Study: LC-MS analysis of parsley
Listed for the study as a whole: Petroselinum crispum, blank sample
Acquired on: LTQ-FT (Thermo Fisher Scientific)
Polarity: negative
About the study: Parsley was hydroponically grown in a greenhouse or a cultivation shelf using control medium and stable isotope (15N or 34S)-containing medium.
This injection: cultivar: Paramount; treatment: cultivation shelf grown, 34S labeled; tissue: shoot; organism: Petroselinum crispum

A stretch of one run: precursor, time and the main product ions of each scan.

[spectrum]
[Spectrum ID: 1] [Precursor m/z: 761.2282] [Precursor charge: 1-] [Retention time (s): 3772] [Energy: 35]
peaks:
269.055[13]
337.288[11]
387.137[13]
471.391[9]
483.462[35]
484.414[44]
485.446[31]
497.485[17]
584.653[10]
599.023[8]
632.347[18]
650.113[14]
665.301[15]
668.825[11]
684.330[14]
698.034[12]
714.890[13]
715.723[33]
717.212[100]
723.579[11]
728.567[29]
742.689[11]

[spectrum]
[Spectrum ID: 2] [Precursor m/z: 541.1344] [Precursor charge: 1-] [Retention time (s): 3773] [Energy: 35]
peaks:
200.991[2]
325.398[2]
332.300[2]
341.396[2]
362.234[3]
374.380[3]
418.300[7]
439.303[2]
445.457[4]
449.373[3]
450.836[6]
455.260[4]
472.797[2]
481.336[3]
495.329[17]
497.257[100]
518.212[2]
522.252[15]
523.106[7]
527.224[5]

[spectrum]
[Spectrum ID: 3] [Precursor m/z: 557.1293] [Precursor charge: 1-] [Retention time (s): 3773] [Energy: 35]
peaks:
513.090[5]
514.320[100]

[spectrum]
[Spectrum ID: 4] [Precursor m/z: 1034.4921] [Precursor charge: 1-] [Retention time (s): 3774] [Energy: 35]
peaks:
308.120[46]
350.386[5]
376.026[4]
527.540[7]
547.253[3]
628.471[4]
652.071[3]
699.451[10]
725.603[7]
738.761[3]
760.973[3]
843.525[4]
905.446[8]
954.540[18]
955.207[2]
972.459[81]
980.313[3]
990.513[4]
992.528[2]
997.967[8]
998.712[30]
1016.578[100]

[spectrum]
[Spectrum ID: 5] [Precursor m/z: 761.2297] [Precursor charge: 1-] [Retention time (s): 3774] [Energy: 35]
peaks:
282.260[6]
306.093[10]
413.041[6]
456.473[8]
461.390[8]
483.339[100]
484.530[32]
545.184[29]
558.374[10]
565.120[7]
567.379[10]
585.208[6]
587.264[7]
601.498[9]
671.545[19]
675.416[27]
677.120[8]
696.158[13]
715.010[18]
717.253[39]
729.198[16]
743.383[34]

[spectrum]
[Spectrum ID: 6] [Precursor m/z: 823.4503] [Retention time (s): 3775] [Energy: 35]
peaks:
491.571[2]
611.328[6]
629.596[20]
647.662[100]
649.953[3]
666.408[2]
667.500[2]
677.882[2]
681.681[3]
685.142[4]
687.348[3]
705.736[3]
735.575[3]
739.160[2]
740.000[3]
743.425[7]
761.646[64]
763.673[3]
779.458[31]
791.473[3]
800.780[6]
805.525[8]

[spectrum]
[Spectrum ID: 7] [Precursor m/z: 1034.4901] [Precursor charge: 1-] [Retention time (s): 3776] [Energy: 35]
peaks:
290.154[2]
308.185[31]
376.307[8]
387.165[2]
654.159[4]
692.524[5]
699.438[4]
761.124[6]
905.440[18]
954.506[10]
972.473[39]
980.371[11]
990.335[4]
998.619[30]
1002.210[4]
1007.327[5]
1015.334[6]
1016.455[100]

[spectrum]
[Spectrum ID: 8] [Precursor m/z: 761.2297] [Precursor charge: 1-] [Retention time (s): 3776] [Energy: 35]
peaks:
269.156[36]
302.146[18]
308.098[22]
405.354[22]
483.390[100]
484.505[66]
578.968[14]
585.320[11]
617.027[23]
622.491[13]
631.339[16]
632.726[18]
684.609[20]
693.331[19]
696.900[15]
701.288[20]
714.739[59]
716.971[48]
728.011[45]
729.120[14]
743.329[39]
759.002[15]

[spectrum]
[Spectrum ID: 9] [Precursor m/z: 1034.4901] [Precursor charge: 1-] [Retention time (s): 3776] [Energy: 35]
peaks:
308.194[32]
375.977[9]
616.884[6]
640.465[10]
665.395[4]
726.173[15]
743.108[6]
761.300[5]
765.476[8]
843.660[6]
854.497[4]
919.480[4]
954.628[4]
955.732[11]
972.808[25]
973.529[55]
981.303[10]
991.028[15]
999.241[12]
999.842[11]
1016.387[32]
1017.453[100]

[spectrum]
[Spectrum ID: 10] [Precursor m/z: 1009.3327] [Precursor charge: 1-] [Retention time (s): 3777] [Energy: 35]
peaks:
563.446[9]
567.271[28]
593.303[5]
605.608[7]
609.369[7]
629.506[14]
630.561[17]
639.260[5]
648.000[22]
758.528[9]
800.164[30]
803.668[6]
826.148[46]
841.482[5]
862.552[6]
889.573[4]
927.729[8]
963.217[7]
965.498[100]
981.604[10]
990.259[13]
991.257[9]

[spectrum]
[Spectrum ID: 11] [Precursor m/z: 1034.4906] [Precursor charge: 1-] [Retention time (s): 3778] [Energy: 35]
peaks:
308.147[93]
350.376[13]
375.915[11]
509.320[5]
645.396[3]
687.055[4]
699.662[10]
717.630[5]
786.456[6]
843.679[2]
848.273[2]
869.517[9]
905.535[26]
909.945[6]
910.601[2]
954.617[9]
959.573[3]
972.445[85]
980.511[16]
990.550[4]
998.512[52]
1016.404[100]

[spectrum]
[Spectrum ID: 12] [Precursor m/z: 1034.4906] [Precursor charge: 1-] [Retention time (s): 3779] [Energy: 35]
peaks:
308.118[36]
309.171[14]
645.568[13]
699.482[24]
831.307[9]
856.785[8]
870.739[9]
888.924[16]
905.629[17]
906.755[17]
918.077[10]
960.343[22]
967.291[23]
971.305[18]
973.327[62]
974.320[8]
981.506[11]
991.810[15]
998.609[16]
999.592[60]
1016.625[30]
1017.470[100]

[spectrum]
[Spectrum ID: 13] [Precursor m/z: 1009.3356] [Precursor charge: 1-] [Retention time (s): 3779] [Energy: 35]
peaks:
403.418[55]
617.498[13]
625.427[59]
627.423[27]
652.775[28]
702.688[24]
711.402[42]
743.679[30]
773.357[30]
817.410[21]
830.938[15]
832.529[21]
847.450[9]
910.711[17]
949.134[60]
954.859[16]
965.094[88]
966.193[8]
972.858[54]
990.477[35]
991.623[100]

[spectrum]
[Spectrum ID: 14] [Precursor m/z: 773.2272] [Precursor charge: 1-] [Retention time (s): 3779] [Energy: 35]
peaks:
311.333[6]
324.739[7]
377.314[9]
442.950[7]
545.412[9]
553.389[8]
555.085[21]
574.147[15]
587.729[9]
597.432[6]
621.230[10]
632.972[33]
639.502[14]
669.499[11]
689.525[13]
706.813[22]
726.631[8]
727.755[18]
728.377[31]
729.334[100]
751.393[10]
755.232[40]

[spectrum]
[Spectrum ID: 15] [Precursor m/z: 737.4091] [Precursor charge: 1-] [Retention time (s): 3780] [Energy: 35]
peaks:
419.228[2]
542.688[2]
621.627[2]
655.354[2]
691.085[8]
693.471[100]
705.275[3]
707.588[5]
719.558[4]

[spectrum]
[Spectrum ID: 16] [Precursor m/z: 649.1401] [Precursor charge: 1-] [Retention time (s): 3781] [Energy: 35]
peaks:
299.269[2]
477.743[3]
602.237[2]
602.998[2]
603.798[2]
605.293[100]
613.214[4]
631.279[4]

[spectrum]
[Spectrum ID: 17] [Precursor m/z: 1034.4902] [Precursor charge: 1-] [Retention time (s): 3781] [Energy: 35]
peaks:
308.082[100]
358.195[5]
376.403[5]
377.345[5]
717.396[9]
725.372[5]
760.926[4]
766.376[14]
905.466[9]
906.680[7]
955.452[9]
963.559[6]
972.546[32]
973.363[48]
980.773[5]
981.622[5]
991.495[16]
998.062[9]
999.163[34]
1016.306[49]
1017.108[28]
1017.721[17]

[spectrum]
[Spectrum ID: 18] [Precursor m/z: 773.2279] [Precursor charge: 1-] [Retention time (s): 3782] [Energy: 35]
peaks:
369.138[22]
387.268[58]
456.541[35]
463.501[20]
474.214[27]
477.348[24]
491.238[38]
508.694[30]
564.490[21]
597.143[28]
605.318[60]
630.860[20]
637.579[22]
645.322[45]
656.523[24]
672.685[25]
680.579[27]
687.072[42]
728.467[39]
729.509[25]
754.589[35]
755.716[100]

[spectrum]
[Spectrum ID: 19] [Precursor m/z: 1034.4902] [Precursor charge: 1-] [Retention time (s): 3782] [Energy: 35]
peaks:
308.062[46]
309.271[19]
377.337[8]
408.113[12]
448.100[13]
641.345[9]
660.329[9]
701.732[11]
872.864[10]
888.454[10]
906.176[5]
907.395[12]
952.281[7]
961.475[8]
974.146[37]
975.461[8]
992.784[7]
998.834[26]
999.569[23]
1017.421[45]
1018.205[100]
1019.035[40]

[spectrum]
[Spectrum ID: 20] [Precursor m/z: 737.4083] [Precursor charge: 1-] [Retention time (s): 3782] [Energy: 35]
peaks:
462.173[2]
487.536[4]
649.523[5]
676.882[2]
691.361[2]
693.528[100]
719.436[3]

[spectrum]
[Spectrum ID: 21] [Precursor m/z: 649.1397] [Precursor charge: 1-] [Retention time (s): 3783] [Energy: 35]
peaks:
584.716[2]
589.214[3]
603.316[3]
605.271[100]
617.039[3]
630.393[4]
631.310[5]

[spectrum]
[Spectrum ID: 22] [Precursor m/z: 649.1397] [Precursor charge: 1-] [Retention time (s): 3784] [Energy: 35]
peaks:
339.249[3]
382.211[4]
432.299[3]
433.393[3]
441.955[5]
462.240[7]
485.529[5]
524.694[4]
527.412[8]
544.189[4]
546.140[7]
564.592[3]
587.316[4]
603.458[7]
604.378[20]
605.721[63]
606.437[100]
607.654[10]
608.468[6]
628.168[14]
631.304[8]
632.368[26]

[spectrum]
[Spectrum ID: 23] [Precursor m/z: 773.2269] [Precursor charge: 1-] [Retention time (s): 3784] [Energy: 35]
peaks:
343.400[12]
443.466[26]
499.480[16]
513.432[15]
587.338[36]
603.309[14]
633.467[11]
651.341[14]
677.001[19]
687.575[23]
697.161[13]
701.498[14]
714.474[14]
727.778[22]
728.460[14]
729.272[100]
731.661[16]
737.148[13]
742.363[37]
751.358[19]
754.750[15]
755.775[61]

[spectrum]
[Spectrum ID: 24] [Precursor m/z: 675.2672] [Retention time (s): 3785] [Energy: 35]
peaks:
287.152[50]
331.213[22]
332.181[8]
363.156[59]
404.189[17]
480.412[9]
524.360[9]
555.319[15]
559.330[11]
563.425[17]
581.343[19]
589.215[17]
591.424[10]
599.366[59]
625.419[24]
629.036[21]
639.506[22]
643.000[34]
652.891[13]
653.981[8]
656.777[30]
657.419[100]

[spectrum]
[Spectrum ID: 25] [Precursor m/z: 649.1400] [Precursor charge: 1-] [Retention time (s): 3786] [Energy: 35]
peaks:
319.329[2]
335.283[4]
603.271[2]
605.273[100]
630.297[3]
631.375[9]

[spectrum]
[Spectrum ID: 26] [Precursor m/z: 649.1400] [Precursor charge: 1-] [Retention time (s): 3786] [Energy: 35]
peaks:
219.017[2]
284.058[3]
299.116[3]
313.276[5]
327.064[3]
349.053[2]
397.743[5]
423.281[8]
455.459[3]
472.544[5]
480.474[3]
511.912[3]
542.799[5]
561.418[3]
590.538[7]
603.861[13]
606.094[100]
606.952[4]
613.409[6]
628.463[11]
631.376[16]
632.408[9]

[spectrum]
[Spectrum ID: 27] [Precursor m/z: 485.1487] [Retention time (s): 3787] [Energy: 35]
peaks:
399.247[7]
441.254[100]

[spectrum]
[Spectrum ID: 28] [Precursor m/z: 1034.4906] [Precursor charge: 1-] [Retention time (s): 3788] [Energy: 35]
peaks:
308.226[81]
309.314[53]
310.256[34]
376.102[20]
453.387[26]
632.297[9]
702.070[13]
711.050[10]
763.054[28]
766.468[15]
844.656[9]
879.127[9]
907.365[55]
909.273[22]
920.528[13]
956.172[11]
974.316[26]
992.599[22]
1000.340[24]
1015.048[24]
1017.561[19]
1018.446[100]

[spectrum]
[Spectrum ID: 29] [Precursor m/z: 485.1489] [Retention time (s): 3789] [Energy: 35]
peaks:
399.239[6]
441.233[100]

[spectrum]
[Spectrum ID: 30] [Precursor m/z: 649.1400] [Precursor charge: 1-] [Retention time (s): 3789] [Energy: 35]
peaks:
301.002[4]
308.984[5]
339.236[8]
405.447[9]
422.137[5]
456.528[6]
457.383[11]
471.437[9]
487.520[11]
488.436[4]
559.555[5]
570.320[10]
577.122[10]
587.686[5]
590.539[5]
605.452[57]
606.404[100]
618.376[18]
621.552[9]
628.300[15]
631.331[22]
632.664[18]

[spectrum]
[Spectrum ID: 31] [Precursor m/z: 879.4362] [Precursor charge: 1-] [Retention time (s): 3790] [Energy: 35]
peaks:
398.233[8]
402.956[5]
583.300[3]
607.262[9]
622.137[6]
631.549[9]
647.712[4]
673.570[4]
705.386[5]
717.657[4]
773.579[5]
779.194[5]
791.513[5]
834.951[17]
835.665[100]
846.720[5]
849.846[5]
851.242[3]
857.561[13]
860.924[15]
861.583[5]
862.272[5]

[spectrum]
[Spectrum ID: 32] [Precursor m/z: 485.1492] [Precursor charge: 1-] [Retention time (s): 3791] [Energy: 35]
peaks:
399.329[6]
441.237[100]

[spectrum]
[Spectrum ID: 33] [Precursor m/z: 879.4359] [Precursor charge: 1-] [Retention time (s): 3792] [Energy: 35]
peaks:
486.262[5]
557.224[10]
593.045[5]
631.637[7]
646.293[17]
654.730[6]
673.507[5]
699.295[11]
723.352[10]
729.364[10]
745.551[17]
779.234[9]
801.541[8]
819.170[16]
821.689[6]
833.118[16]
833.818[6]
835.557[100]
854.906[6]
856.855[8]
862.375[4]
863.556[7]

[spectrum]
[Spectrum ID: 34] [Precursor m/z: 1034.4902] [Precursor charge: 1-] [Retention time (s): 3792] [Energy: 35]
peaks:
308.174[31]
309.172[22]
310.136[27]
482.692[10]
563.409[7]
587.640[26]
647.521[10]
860.397[5]
873.528[8]
907.559[8]
932.125[19]
973.389[15]
974.500[13]
980.725[7]
989.670[4]
992.390[18]
998.540[4]
999.631[10]
1008.427[4]
1016.196[16]
1017.120[16]
1018.370[100]

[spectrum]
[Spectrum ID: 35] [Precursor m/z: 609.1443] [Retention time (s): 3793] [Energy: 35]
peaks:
201.140[39]
240.988[41]
263.103[33]
275.335[29]
301.055[34]
313.339[30]
327.167[43]
379.345[42]
429.416[52]
447.321[56]
483.282[43]
518.822[32]
520.976[49]
529.064[29]
538.893[45]
548.142[53]
562.712[82]
563.966[68]
565.299[68]
566.284[100]
581.265[70]
591.194[44]

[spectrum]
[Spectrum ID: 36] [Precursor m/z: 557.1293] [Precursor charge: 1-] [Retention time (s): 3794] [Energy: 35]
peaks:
349.208[3]
513.164[100]

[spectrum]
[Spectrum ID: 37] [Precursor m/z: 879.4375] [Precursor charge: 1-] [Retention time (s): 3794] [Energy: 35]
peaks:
345.300[2]
535.792[5]
553.659[3]
587.460[12]
598.098[5]
615.069[2]
619.221[3]
631.551[16]
661.508[5]
682.364[3]
742.383[4]
745.653[6]
789.495[6]
790.802[4]
793.399[6]
831.502[5]
835.016[44]
835.621[100]
838.672[11]
854.407[3]
860.277[3]
861.256[11]

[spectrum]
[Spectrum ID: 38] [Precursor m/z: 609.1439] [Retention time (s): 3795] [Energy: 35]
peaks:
201.185[53]
241.054[41]
269.153[56]
270.319[62]
301.193[46]
306.834[25]
314.938[68]
349.217[28]
410.987[29]
429.336[51]
452.823[25]
460.395[40]
475.200[29]
477.131[34]
489.509[38]
521.445[36]
528.626[34]
563.391[35]
565.221[59]
566.326[26]
590.655[100]
591.513[30]

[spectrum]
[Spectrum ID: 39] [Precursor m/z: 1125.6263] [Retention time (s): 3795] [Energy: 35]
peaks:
391.079[8]
507.352[18]
533.451[11]
587.475[29]
588.616[12]
601.499[40]
627.339[7]
629.435[7]
644.690[13]
687.391[22]
688.542[20]
760.141[12]
836.713[11]
851.678[7]
854.420[48]
879.622[15]
897.463[100]
938.304[8]
972.577[7]
1081.522[41]
1097.544[11]
1107.629[82]

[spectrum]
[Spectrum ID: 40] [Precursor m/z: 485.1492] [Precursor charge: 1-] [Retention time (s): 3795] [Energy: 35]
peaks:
399.229[7]
400.291[2]
441.285[100]
442.257[31]

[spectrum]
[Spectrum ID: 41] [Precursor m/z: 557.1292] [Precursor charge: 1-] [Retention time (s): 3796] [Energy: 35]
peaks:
513.221[100]

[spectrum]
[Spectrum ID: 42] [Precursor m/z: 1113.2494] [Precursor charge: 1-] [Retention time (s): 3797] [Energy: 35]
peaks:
657.179[53]
690.142[9]
778.554[43]
791.334[13]
795.727[32]
835.784[7]
841.189[4]
906.494[11]
949.592[6]
979.324[20]
983.465[4]
984.344[3]
1024.780[49]
1025.390[100]
1027.254[10]
1039.139[12]
1050.875[32]
1066.376[29]
1069.103[72]
1080.696[8]
1081.627[20]
1095.350[30]

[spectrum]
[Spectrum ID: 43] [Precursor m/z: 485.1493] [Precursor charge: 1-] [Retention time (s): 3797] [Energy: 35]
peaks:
399.232[7]
441.232[100]
442.345[31]

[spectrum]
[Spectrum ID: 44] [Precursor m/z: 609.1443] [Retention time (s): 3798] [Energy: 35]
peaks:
265.904[31]
269.332[22]
270.064[21]
271.105[21]
315.242[29]
416.989[21]
429.365[38]
444.994[31]
475.378[22]
491.072[25]
507.404[25]
523.299[19]
545.304[38]
548.448[30]
563.428[68]
564.288[50]
565.339[100]
566.560[35]
573.265[21]
587.296[45]
590.455[37]
591.407[60]

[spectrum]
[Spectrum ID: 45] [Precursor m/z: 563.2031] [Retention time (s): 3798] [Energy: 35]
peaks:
269.122[87]
311.107[2]
339.210[100]
431.237[18]
443.262[2]

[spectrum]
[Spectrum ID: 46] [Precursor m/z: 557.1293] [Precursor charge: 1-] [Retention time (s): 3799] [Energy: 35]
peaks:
471.260[3]
513.161[100]

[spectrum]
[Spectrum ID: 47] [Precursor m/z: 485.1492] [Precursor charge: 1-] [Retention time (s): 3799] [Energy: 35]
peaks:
399.204[7]
441.264[100]
442.286[23]

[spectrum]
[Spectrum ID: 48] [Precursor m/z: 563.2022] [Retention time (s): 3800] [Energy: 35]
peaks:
269.129[74]
311.141[4]
339.212[100]
431.226[14]
443.237[3]

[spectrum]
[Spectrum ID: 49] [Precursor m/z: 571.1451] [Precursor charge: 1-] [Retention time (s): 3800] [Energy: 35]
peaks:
239.297[4]
282.233[4]
351.040[5]
384.219[6]
394.255[4]
402.386[3]
404.973[7]
406.276[3]
412.991[6]
420.127[5]
443.165[3]
485.288[5]
496.974[3]
511.880[5]
524.805[24]
526.490[14]
527.329[100]
535.120[7]
539.119[10]
544.015[4]
552.693[18]
562.486[6]

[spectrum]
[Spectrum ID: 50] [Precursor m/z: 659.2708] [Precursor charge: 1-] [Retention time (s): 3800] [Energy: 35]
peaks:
244.135[5]
246.166[2]
261.082[5]
315.176[3]
337.109[3]
536.452[5]
565.436[7]
583.249[100]
591.326[3]
609.274[2]
614.908[3]
615.550[3]
627.333[67]
641.322[11]

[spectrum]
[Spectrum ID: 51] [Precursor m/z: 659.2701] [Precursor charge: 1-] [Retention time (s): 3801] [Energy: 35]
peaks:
244.253[2]
259.137[3]
261.234[6]
315.264[3]
337.122[2]
536.354[5]
565.476[2]
583.290[100]
612.881[3]
615.323[3]
627.375[73]
640.608[3]
641.376[4]

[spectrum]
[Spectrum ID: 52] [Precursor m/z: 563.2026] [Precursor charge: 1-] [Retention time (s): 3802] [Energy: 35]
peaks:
269.173[73]
311.059[5]
339.244[100]
431.273[13]
443.257[4]

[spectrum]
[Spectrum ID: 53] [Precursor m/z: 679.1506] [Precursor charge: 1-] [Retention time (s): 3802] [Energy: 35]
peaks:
291.172[2]
635.265[100]
661.305[3]

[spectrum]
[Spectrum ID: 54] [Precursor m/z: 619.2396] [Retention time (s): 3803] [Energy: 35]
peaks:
300.216[33]
363.009[21]
393.198[33]
407.044[30]
468.493[37]
475.520[28]
498.259[27]
532.853[29]
547.310[21]
557.367[35]
566.966[98]
572.421[64]
575.427[37]
576.261[21]
583.650[29]
587.295[45]
596.468[49]
600.294[28]
600.942[35]
601.547[100]
605.480[26]
610.904[49]

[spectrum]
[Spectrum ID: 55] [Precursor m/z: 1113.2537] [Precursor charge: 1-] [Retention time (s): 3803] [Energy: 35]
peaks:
524.437[6]
639.176[15]
657.342[15]
685.385[3]
796.286[10]
839.274[9]
840.488[34]
960.408[10]
971.854[9]
983.596[8]
984.474[8]
991.269[21]
992.876[6]
1025.230[100]
1025.900[14]
1059.619[4]
1068.468[30]
1069.330[79]
1094.330[18]
1095.482[24]

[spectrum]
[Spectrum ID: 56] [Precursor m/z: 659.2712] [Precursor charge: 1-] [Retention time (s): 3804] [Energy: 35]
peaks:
244.170[4]
259.117[4]
261.162[6]
315.208[3]
337.185[3]
523.299[2]
565.510[5]
582.709[6]
583.313[100]
599.319[2]
609.301[2]
613.283[2]
615.477[4]
627.368[77]
640.948[5]

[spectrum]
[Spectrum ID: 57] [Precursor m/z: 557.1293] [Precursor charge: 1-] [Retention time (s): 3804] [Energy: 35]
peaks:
513.327[9]
514.303[100]
537.367[3]
540.251[5]

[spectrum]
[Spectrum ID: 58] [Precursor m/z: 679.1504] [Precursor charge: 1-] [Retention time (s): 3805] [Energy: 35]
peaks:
635.201[100]
647.398[7]

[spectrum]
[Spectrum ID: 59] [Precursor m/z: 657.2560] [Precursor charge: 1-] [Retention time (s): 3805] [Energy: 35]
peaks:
193.074[3]
255.199[3]
257.146[12]
259.180[4]
301.081[21]
313.144[14]
325.144[4]
327.154[2]
329.162[11]
355.354[7]
476.517[4]
521.297[7]
525.651[3]
537.496[5]
561.282[3]
563.441[5]
581.261[100]
595.335[3]
610.971[7]
613.338[42]
625.337[39]
639.456[18]

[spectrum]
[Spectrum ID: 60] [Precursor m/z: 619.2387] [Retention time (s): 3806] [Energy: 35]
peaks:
176.182[11]
253.258[19]
254.228[16]
269.107[27]
289.046[29]
320.065[17]
324.834[12]
377.331[11]
464.352[13]
490.471[15]
500.247[17]
533.159[14]
535.069[16]
557.322[32]
559.528[18]
573.144[24]
574.820[30]
575.536[42]
588.231[26]
598.044[12]
600.769[100]
605.135[24]

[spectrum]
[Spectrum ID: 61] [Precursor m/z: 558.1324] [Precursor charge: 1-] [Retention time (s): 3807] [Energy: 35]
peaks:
350.179[3]
470.296[2]
513.095[4]
514.203[100]

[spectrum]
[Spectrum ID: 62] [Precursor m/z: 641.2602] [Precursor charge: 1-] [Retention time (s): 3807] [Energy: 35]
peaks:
565.339[56]
594.779[3]
597.484[6]
609.339[100]
623.105[6]

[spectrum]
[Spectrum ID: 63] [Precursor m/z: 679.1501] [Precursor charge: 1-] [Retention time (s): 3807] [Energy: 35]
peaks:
619.628[2]
635.335[100]
647.396[5]
660.596[2]
